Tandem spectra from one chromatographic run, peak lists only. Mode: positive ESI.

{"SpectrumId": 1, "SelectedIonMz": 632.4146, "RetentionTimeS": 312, "msms": [[632.416, 9999], [614.906, 390], [483.264, 565], [466.258, 507], [465.254, 2097], [448.248, 1379], [447.245, 4670], [446.785, 354], [446.282, 766], [445.229, 428], [437.782, 342], [437.277, 364], [430.236, 407], [429.233, 1402], [419.268, 471], [411.224, 404], [410.263, 504], [391.286, 380], [374.279, 398], [373.277, 1507], [356.268, 1271], [355.267, 4528], [353.249, 381], [345.147, 398], [337.256, 754], [161.138, 355], [159.122, 893], [147.122, 339]]}

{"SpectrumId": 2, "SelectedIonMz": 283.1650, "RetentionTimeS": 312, "msms": [[271.125, 1044], [269.110, 1110], [251.098, 752], [242.140, 804], [235.002, 1522], [233.134, 2466], [224.129, 9999], [215.124, 7758], [206.119, 3574], [203.105, 783], [200.119, 1245], [197.114, 1382], [196.100, 1224], [187.111, 1241], [181.094, 756], [161.137, 1241], [159.122, 1982], [147.122, 1071], [145.106, 1330], [143.059, 813], [133.106, 807], [131.091, 831], [119.091, 928], [109.107, 829], [107.090, 1219], [105.075, 1237], [95.092, 912], [81.075, 733]]}

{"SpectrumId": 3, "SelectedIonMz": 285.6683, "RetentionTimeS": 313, "msms": [[271.124, 785], [269.111, 680], [251.099, 585], [233.133, 2624], [224.129, 9999], [215.124, 7543], [206.118, 3374], [203.106, 748], [200.118, 1056], [197.114, 1273], [196.100, 1195], [191.113, 529], [190.098, 780], [187.108, 902], [181.093, 574], [178.103, 588], [161.137, 934], [159.122, 1590], [157.107, 578], [147.121, 793], [145.106, 829], [133.106, 850], [131.091, 641], [119.090, 732], [107.090, 899], [105.076, 940], [95.092, 1074], [93.076, 626]]}

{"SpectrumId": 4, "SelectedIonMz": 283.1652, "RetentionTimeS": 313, "msms": [[269.109, 898], [251.101, 1183], [235.002, 2649], [233.133, 2954], [224.129, 9999], [223.118, 895], [215.124, 8202], [206.119, 5292], [203.107, 941], [200.119, 1940], [197.112, 1329], [196.099, 1610], [187.111, 902], [183.090, 1041], [181.094, 909], [161.138, 998], [159.121, 2115], [157.106, 931], [147.122, 1429], [145.106, 1376], [133.107, 900], [131.090, 954], [121.107, 895], [119.091, 1349], [107.091, 1088], [105.075, 1072], [95.091, 2184], [81.075, 981]]}

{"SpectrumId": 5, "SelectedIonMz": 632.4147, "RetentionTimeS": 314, "msms": [[632.415, 9999], [623.412, 374], [614.901, 406], [536.236, 975], [483.263, 417], [466.262, 437], [465.253, 1957], [463.240, 921], [448.245, 1074], [447.243, 3862], [446.283, 559], [445.228, 590], [437.275, 441], [429.234, 1069], [427.220, 374], [419.263, 352], [410.255, 355], [391.288, 464], [374.279, 432], [373.277, 1496], [371.258, 568], [356.268, 1282], [355.266, 4689], [353.251, 397], [345.150, 490], [337.255, 719], [161.138, 388], [159.122, 795]]}

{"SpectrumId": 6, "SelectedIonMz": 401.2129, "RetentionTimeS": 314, "msms": [[381.318, 1235], [363.304, 811], [309.173, 877], [308.173, 4287], [281.181, 1087], [280.176, 7748], [263.148, 762], [262.185, 2311], [246.185, 638], [240.200, 1586], [239.151, 2068], [238.163, 795], [223.192, 2215], [222.189, 9999], [161.139, 659], [159.121, 956], [149.138, 853], [145.105, 926], [135.121, 791], [133.106, 745], [122.065, 646], [121.105, 1244], [119.092, 634], [116.022, 618], [109.107, 1565], [107.091, 947], [105.076, 663], [95.088, 618]]}

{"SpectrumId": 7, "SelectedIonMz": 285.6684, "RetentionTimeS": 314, "msms": [[271.126, 835], [269.110, 1053], [251.099, 708], [233.134, 2795], [224.129, 9999], [215.123, 8046], [206.118, 4189], [205.103, 707], [203.106, 763], [200.119, 1304], [197.112, 1338], [196.098, 1220], [191.109, 735], [190.098, 923], [187.110, 920], [187.095, 873], [183.091, 704], [181.093, 655], [161.136, 892], [159.122, 1457], [147.120, 648], [133.106, 867], [131.091, 697], [121.107, 696], [107.091, 837], [105.075, 723], [95.091, 1201], [93.076, 703]]}

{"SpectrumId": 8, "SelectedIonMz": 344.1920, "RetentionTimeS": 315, "msms": [[344.193, 731], [284.171, 524], [280.178, 501], [258.156, 469], [240.199, 1149], [240.153, 1474], [239.150, 9999], [223.174, 730], [222.189, 3781], [155.148, 1230], [139.026, 1148], [95.091, 502]]}

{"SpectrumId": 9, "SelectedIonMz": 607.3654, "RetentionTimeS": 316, "msms": [[607.367, 9999], [605.365, 211], [605.310, 161], [604.343, 148], [589.328, 128], [571.319, 193], [569.252, 116], [567.225, 141], [565.213, 214], [553.309, 168], [549.368, 117], [536.352, 573], [535.347, 1913], [487.274, 162], [486.264, 250], [485.257, 878], [480.159, 123], [468.219, 191], [467.247, 229], [465.254, 197], [355.264, 293], [301.158, 222], [299.145, 256], [189.035, 147], [180.106, 374], [166.090, 411], [148.079, 144], [124.045, 125]]}

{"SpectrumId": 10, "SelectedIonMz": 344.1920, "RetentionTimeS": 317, "msms": [[344.194, 626], [284.169, 666], [258.158, 541], [241.144, 553], [240.199, 887], [240.153, 1484], [239.151, 9999], [223.174, 768], [222.190, 3010], [161.138, 481], [155.147, 1094], [139.026, 1207], [119.091, 424], [95.092, 567], [88.046, 471], [81.077, 483]]}

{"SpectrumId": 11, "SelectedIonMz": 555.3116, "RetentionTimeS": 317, "msms": [[555.311, 9999], [553.294, 723], [457.330, 260], [426.268, 324], [394.298, 283], [392.281, 244], [334.211, 249], [333.209, 1312], [243.149, 348], [203.185, 282], [190.172, 295], [189.168, 1671], [183.069, 246], [164.042, 635], [162.029, 266], [160.048, 386], [147.122, 343], [145.109, 174], [144.106, 1224], [133.106, 793], [130.091, 533], [130.055, 1666], [122.032, 854], [119.090, 916], [105.075, 470], [91.061, 291], [85.034, 998], [84.050, 184]]}

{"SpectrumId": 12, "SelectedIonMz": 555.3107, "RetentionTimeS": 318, "msms": [[555.312, 9999], [553.296, 935], [457.328, 440], [455.317, 293], [426.270, 313], [394.297, 261], [334.212, 511], [333.208, 1616], [231.180, 498], [203.184, 432], [190.171, 307], [189.167, 1350], [183.070, 328], [164.042, 562], [163.153, 246], [162.027, 260], [147.122, 337], [144.107, 1251], [133.105, 608], [130.091, 620], [130.055, 1841], [123.122, 278], [122.032, 618], [119.090, 688], [105.075, 408], [93.076, 285], [91.061, 254], [85.035, 1308]]}

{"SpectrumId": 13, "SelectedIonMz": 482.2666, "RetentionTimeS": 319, "msms": [[464.284, 451], [354.208, 796], [353.203, 5849], [336.196, 1672], [335.237, 721], [335.192, 9999], [331.082, 727], [318.184, 690], [317.185, 3125], [290.199, 1126], [289.193, 5327], [279.174, 1091], [245.169, 1485], [241.158, 691], [189.152, 467], [188.148, 1953], [177.116, 930], [176.111, 5649], [169.138, 897], [162.117, 732], [160.118, 525], [160.081, 917], [158.101, 2832], [145.106, 530], [132.085, 532], [126.026, 596], [120.087, 634], [86.102, 1093]]}

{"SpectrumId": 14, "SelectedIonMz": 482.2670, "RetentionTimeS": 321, "msms": [[480.322, 542], [463.321, 599], [447.242, 745], [446.311, 561], [434.328, 859], [355.265, 1380], [354.206, 1072], [353.203, 7255], [337.252, 732], [336.195, 2063], [335.239, 672], [335.193, 9999], [331.084, 804], [317.183, 2434], [289.194, 2242], [279.173, 677], [241.158, 2578], [227.183, 579], [188.148, 732], [176.111, 2026], [162.117, 1655], [159.122, 923], [158.099, 755], [145.105, 669], [128.075, 903], [109.107, 615], [86.103, 828], [75.033, 768]]}

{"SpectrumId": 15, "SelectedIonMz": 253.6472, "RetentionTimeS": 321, "msms": [[224.128, 9999], [217.080, 2466], [215.123, 6035], [206.119, 5327], [203.105, 2151], [203.063, 3816], [197.114, 2048], [196.098, 3095], [185.050, 2014], [183.091, 2356], [177.091, 2274], [176.082, 3274], [171.121, 2103], [170.082, 4636], [169.075, 4397], [159.122, 2863], [147.120, 2356], [145.106, 4267], [144.099, 2685], [143.089, 2048], [133.106, 2390], [131.090, 3410], [129.074, 2384], [119.090, 2369], [115.982, 2178], [107.091, 4355], [105.076, 4101], [97.973, 3650]]}

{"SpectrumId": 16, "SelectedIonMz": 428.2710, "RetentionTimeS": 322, "msms": [[412.227, 574], [411.224, 2416], [393.213, 475], [374.280, 811], [373.276, 3571], [356.269, 2614], [355.266, 9999], [337.255, 707], [261.189, 857], [247.173, 1604], [245.157, 804], [227.185, 415], [213.168, 990], [211.152, 530], [207.142, 654], [199.152, 651], [185.136, 560], [161.137, 1285], [159.122, 1061], [147.121, 1383], [145.106, 855], [135.121, 428], [133.106, 724], [121.106, 460], [119.090, 459], [107.090, 602]]}

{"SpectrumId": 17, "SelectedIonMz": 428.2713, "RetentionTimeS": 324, "msms": [[412.227, 567], [411.224, 1893], [393.212, 532], [373.277, 1028], [356.269, 2785], [355.266, 9999], [337.256, 470], [247.173, 558], [245.158, 677], [227.183, 456], [213.168, 777], [199.152, 580], [161.137, 472], [159.122, 655], [147.121, 707], [145.106, 444]]}

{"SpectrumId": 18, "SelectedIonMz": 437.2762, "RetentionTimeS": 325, "msms": [[434.290, 1062], [429.229, 873], [427.195, 2243], [411.222, 730], [409.186, 3261], [407.175, 822], [356.269, 1706], [355.265, 9999], [353.201, 973], [339.231, 1594], [335.193, 1092], [321.214, 958], [277.203, 772], [276.201, 3332], [267.209, 4277], [254.203, 726], [245.158, 865], [227.184, 1142], [205.182, 873], [204.178, 4216], [161.136, 1344], [159.121, 973], [149.100, 1401], [147.121, 1471], [145.107, 765], [133.104, 1034], [107.091, 984], [105.075, 884]]}

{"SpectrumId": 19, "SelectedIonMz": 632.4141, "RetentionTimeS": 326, "msms": [[483.264, 897], [466.257, 1421], [465.255, 4719], [448.247, 665], [447.244, 2098], [429.233, 491], [374.279, 515], [373.276, 2113], [357.274, 411], [356.270, 2729], [355.266, 9999], [245.157, 464]]}

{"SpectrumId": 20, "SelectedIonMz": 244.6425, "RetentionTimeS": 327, "msms": [[233.132, 3032], [224.128, 9999], [215.124, 4543], [206.119, 3913], [203.107, 1874], [203.064, 3557], [197.108, 3120], [196.099, 2773], [193.043, 1878], [190.099, 1786], [183.091, 2392], [177.091, 2081], [170.082, 5126], [169.076, 2964], [159.122, 2685], [157.022, 1688], [147.122, 2549], [145.106, 3020], [133.106, 1952], [131.091, 2204], [119.091, 2178], [115.983, 1891], [107.091, 3974], [105.075, 4362], [97.973, 4851], [93.076, 1861], [91.061, 2401], [81.076, 2507]]}

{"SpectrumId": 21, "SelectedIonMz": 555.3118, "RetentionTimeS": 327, "msms": [[555.312, 9999], [456.317, 388], [455.316, 1406], [426.269, 496], [394.298, 432], [378.271, 397], [355.265, 375], [334.214, 506], [333.209, 2207], [274.114, 900], [243.148, 351], [231.178, 355], [203.184, 599], [189.168, 919], [183.070, 751], [164.042, 502], [157.055, 327], [147.122, 305], [144.107, 1186], [133.106, 422], [131.075, 2142], [130.092, 1621], [122.032, 627], [121.107, 293], [119.091, 637], [105.076, 425], [103.081, 398], [85.034, 2330]]}

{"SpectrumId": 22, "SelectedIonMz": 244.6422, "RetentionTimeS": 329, "msms": [[239.182, 1832], [233.135, 1985], [224.129, 9999], [217.079, 1976], [215.123, 3247], [206.119, 3610], [203.062, 2378], [197.110, 2312], [196.097, 2925], [185.055, 1824], [183.092, 2575], [177.090, 1853], [175.033, 1894], [170.082, 4023], [159.121, 2113], [157.023, 1576], [146.112, 1683], [145.105, 3086], [144.099, 1600], [131.090, 1687], [119.090, 2693], [115.984, 2196], [107.091, 4921], [105.076, 4736], [97.973, 3669], [93.075, 1861], [91.060, 2018], [81.077, 2158]]}

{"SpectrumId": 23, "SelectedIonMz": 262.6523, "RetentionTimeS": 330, "msms": [[251.098, 1315], [239.187, 994], [233.134, 3130], [224.129, 9999], [215.125, 3361], [206.118, 2927], [203.105, 1195], [203.067, 886], [199.068, 1683], [197.112, 1532], [196.098, 1565], [193.042, 1152], [190.100, 956], [183.087, 1266], [177.093, 1233], [176.084, 967], [170.082, 2113], [169.075, 2254], [159.122, 1716], [157.024, 1157], [147.121, 1900], [145.106, 1249], [131.090, 1357], [129.073, 1086], [119.091, 1614], [107.091, 1749], [105.074, 2401], [93.077, 1130]]}

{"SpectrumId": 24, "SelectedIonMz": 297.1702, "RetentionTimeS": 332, "msms": [[285.160, 1254], [272.152, 700], [271.147, 1858], [211.128, 810], [203.114, 1597], [191.063, 677], [180.105, 5527], [179.099, 998], [174.096, 2678], [167.097, 696], [166.091, 9975], [164.076, 1323], [154.081, 7572], [145.073, 819], [140.084, 1213], [138.096, 1455], [136.080, 1813], [135.122, 645], [132.085, 1227], [131.079, 9999], [126.097, 2247], [125.088, 2229], [124.076, 1108], [123.051, 1487], [120.085, 718], [110.066, 2096], [107.090, 682], [106.069, 641]]}

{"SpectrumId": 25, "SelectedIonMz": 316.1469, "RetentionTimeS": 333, "msms": [[258.068, 1328], [242.073, 950], [241.060, 431], [240.057, 3950], [224.064, 811], [222.048, 2348], [214.080, 510], [206.053, 478], [204.037, 1373], [196.068, 816], [181.109, 1032], [180.106, 9999], [178.059, 550], [138.096, 917], [124.081, 1577], [121.094, 541], [120.086, 695]]}

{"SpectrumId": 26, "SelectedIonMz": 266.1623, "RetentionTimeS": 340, "msms": [[233.132, 2644], [231.094, 1542], [225.133, 1622], [224.129, 9999], [215.124, 2612], [214.115, 1942], [206.118, 1296], [203.107, 1203], [203.065, 1209], [196.098, 1636], [195.058, 1122], [191.105, 1178], [190.097, 1340], [183.091, 1134], [170.082, 2344], [169.074, 1836], [159.120, 1216], [147.121, 1478], [145.106, 1654], [121.105, 1109], [119.091, 2512], [117.073, 1241], [107.091, 1592], [105.075, 2883], [97.973, 1178], [95.090, 2568], [93.074, 1290], [81.076, 1216]]}

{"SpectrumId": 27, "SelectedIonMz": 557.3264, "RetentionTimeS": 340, "msms": [[557.327, 9999], [555.313, 1644], [467.270, 441], [449.261, 334], [431.247, 300], [428.285, 337], [396.313, 299], [380.281, 567], [336.228, 901], [335.225, 3366], [333.209, 277], [274.115, 498], [251.203, 374], [233.194, 424], [205.198, 328], [191.182, 446], [164.042, 718], [148.103, 256], [145.109, 258], [144.107, 1142], [135.123, 394], [130.092, 1272], [130.054, 331], [123.124, 243], [122.033, 625], [121.106, 314], [95.092, 258], [85.034, 2076]]}

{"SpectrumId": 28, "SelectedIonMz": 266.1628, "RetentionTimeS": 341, "msms": [[249.086, 1000], [242.137, 1338], [233.134, 2925], [224.128, 9999], [215.127, 3493], [206.119, 2473], [205.110, 994], [203.108, 1020], [203.065, 1039], [196.100, 1925], [183.090, 1905], [177.090, 2077], [170.082, 4091], [169.074, 1988], [159.120, 2115], [157.104, 1198], [157.022, 1090], [149.103, 1096], [147.121, 956], [146.111, 1026], [145.108, 1236], [144.097, 1185], [131.089, 988], [119.093, 1039], [109.105, 1274], [107.091, 2905], [105.075, 3249], [95.092, 1905]]}

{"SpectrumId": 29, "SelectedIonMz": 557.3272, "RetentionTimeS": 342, "msms": [[557.327, 9999], [555.314, 2268], [467.269, 609], [449.261, 542], [396.312, 391], [380.282, 677], [355.270, 434], [336.228, 870], [335.224, 3811], [333.209, 549], [274.113, 638], [251.205, 366], [242.145, 398], [233.195, 438], [191.185, 407], [180.106, 618], [164.042, 774], [147.121, 468], [144.106, 1041], [142.943, 470], [135.121, 641], [131.074, 736], [130.091, 1387], [122.033, 529], [121.106, 554], [109.106, 640], [107.091, 372], [85.034, 2654]]}

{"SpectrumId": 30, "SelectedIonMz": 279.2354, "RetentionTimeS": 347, "msms": [[271.126, 2573], [267.131, 1666], [257.110, 2395], [235.005, 2002], [225.136, 9999], [217.079, 1938], [216.133, 1651], [207.057, 1572], [204.113, 1554], [197.106, 2185], [184.097, 2196], [177.090, 3601], [170.082, 3564], [161.136, 2047], [147.122, 4545], [145.104, 1655], [135.121, 2866], [133.105, 2866], [121.106, 1699], [119.090, 2734], [109.106, 2455], [107.091, 3545], [105.075, 2379], [95.091, 4150], [93.076, 2585], [91.060, 1898], [81.076, 3000], [79.059, 1557]]}

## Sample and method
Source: Mus musculus
Acquired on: impact
Method: LC-MS C18 positive ESI, maXis Impact
Material: feces
Treatment: Trypanosoma cruzi infection (CL+Luc)
Health: Chagas disease (infected)
Latitude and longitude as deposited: 32.84 N, 117.26 W
Time: day 35 post-infection
Extract: 50% methanol
Infection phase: post
Keywords: Chagas, fecal, Trypanosoma cruzi
Repository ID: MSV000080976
